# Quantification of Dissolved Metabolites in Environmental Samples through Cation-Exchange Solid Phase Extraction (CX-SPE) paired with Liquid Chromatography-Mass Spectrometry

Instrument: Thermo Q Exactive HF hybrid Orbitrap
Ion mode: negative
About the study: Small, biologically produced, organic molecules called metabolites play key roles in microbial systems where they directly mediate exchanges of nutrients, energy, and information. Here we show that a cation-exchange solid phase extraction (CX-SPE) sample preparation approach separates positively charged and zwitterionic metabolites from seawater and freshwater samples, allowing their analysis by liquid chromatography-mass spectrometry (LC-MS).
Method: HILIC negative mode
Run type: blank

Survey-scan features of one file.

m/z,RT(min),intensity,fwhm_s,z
211.036,1.51,6.1e6,9,1
326.086,1.51,1.0e6,11,1
237.092,1.51,7.9e5,7,1
271.135,1.51,7.3e5,9,1
275.093,1.51,4.6e5,21,1
237.129,1.53,2.8e6,7,1
278.119,1.53,1.2e6,7,1
205.160,1.53,5.6e5,556,-
273.114,1.53,5.6e5,18,-
233.021,1.53,4.6e5,7,-
241.047,1.54,3.4e6,7,1
225.092,1.54,5.9e5,8,-
269.083,1.56,1.3e6,7,1
171.139,1.56,9.9e5,10,1
196.025,1.56,9.4e5,6,-
257.119,1.56,9.1e5,12,1
297.078,1.56,5.5e5,8,-
255.103,1.56,4.5e5,11,-
289.109,1.56,4.2e5,17,1
114.935,1.56,4.2e5,4,-
253.087,1.57,1.6e7,6,1
209.097,1.57,1.8e6,9,1
194.082,1.57,1.6e6,9,1
217.087,1.57,1.1e6,10,1
259.098,1.57,1.0e6,13,1
207.066,1.57,9.6e5,7,1
235.113,1.57,9.3e5,7,1
210.023,1.57,8.7e5,5,-
347.056,1.57,8.4e5,8,1
207.081,1.57,8.2e5,7,-
279.034,1.57,7.4e5,6,-
301.055,1.57,5.3e5,9,-
251.108,1.57,5.0e5,8,-
261.077,1.57,4.4e5,17,-
297.114,1.57,4.3e5,14,-
157.123,1.59,8.9e6,7,1
61.987,1.59,2.6e6,57,-
193.050,1.59,1.7e6,7,1
298.055,1.60,2.6e7,8,1
197.020,1.60,6.1e5,10,-
233.118,1.60,6.1e5,11,-
217.123,1.60,5.9e5,11,-
245.119,1.60,5.0e5,15,1
107.035,1.62,1.5e6,15,-
65.013,1.62,1.4e6,6,-
219.066,1.62,7.7e5,15,-
248.024,1.62,6.3e5,6,-
68.013,1.62,5.9e5,4,-
66.009,1.62,4.5e5,9,-
141.000,1.62,4.3e5,6,-
110.035,1.62,4.3e5,4,-
212.075,1.63,1.6e8,11,1
182.009,1.63,1.4e7,7,1
194.046,1.63,3.1e6,6,1
138.019,1.63,2.2e6,8,-
243.103,1.63,1.0e6,15,1
202.108,1.63,9.4e5,5,-
179.071,1.63,9.2e5,6,1
191.108,1.63,8.0e5,11,1
199.134,1.63,5.0e5,9,-
227.038,1.65,1.8e7,6,1
177.092,1.65,6.8e6,6,1
165.055,1.65,3.8e6,6,-
163.014,1.65,3.6e6,6,1
272.024,1.65,2.1e6,6,1
203.071,1.65,1.8e6,6,1
267.067,1.65,1.7e6,6,1
203.108,1.65,1.2e6,10,1
189.092,1.65,1.1e6,15,1
287.039,1.65,1.1e6,10,1
202.051,1.65,1.0e6,6,1
221.082,1.65,9.8e5,15,-
229.087,1.65,9.4e5,11,1
231.103,1.65,8.0e5,17,-
233.082,1.65,6.6e5,21,1
121.065,1.65,6.2e5,7,-
245.082,1.65,5.5e5,19,1
314.068,1.65,4.2e5,8,-
219.103,1.66,7.3e5,13,-
143.107,1.68,8.5e6,6,1
226.011,1.68,7.3e5,7,-
223.113,1.68,4.4e5,9,1
253.051,1.69,1.5e6,6,1
227.002,1.69,1.1e6,7,1
213.023,1.71,7.9e6,8,1
210.041,1.71,7.4e6,6,1
183.004,1.71,5.0e6,7,1
211.000,1.71,2.8e6,6,1
177.030,1.71,8.2e5,6,-
167.009,1.71,7.6e5,6,-
180.066,1.71,5.6e5,12,-
121.029,1.71,5.5e5,14,-
185.118,1.71,5.4e5,10,-
208.036,1.71,4.8e5,6,-
205.051,1.71,4.8e5,12,-
262.055,1.72,5.1e6,6,1
61.987,1.72,2.2e6,6,-
177.055,1.72,1.9e6,13,1
224.057,1.72,9.9e5,8,-
163.076,1.74,2.9e6,8,1
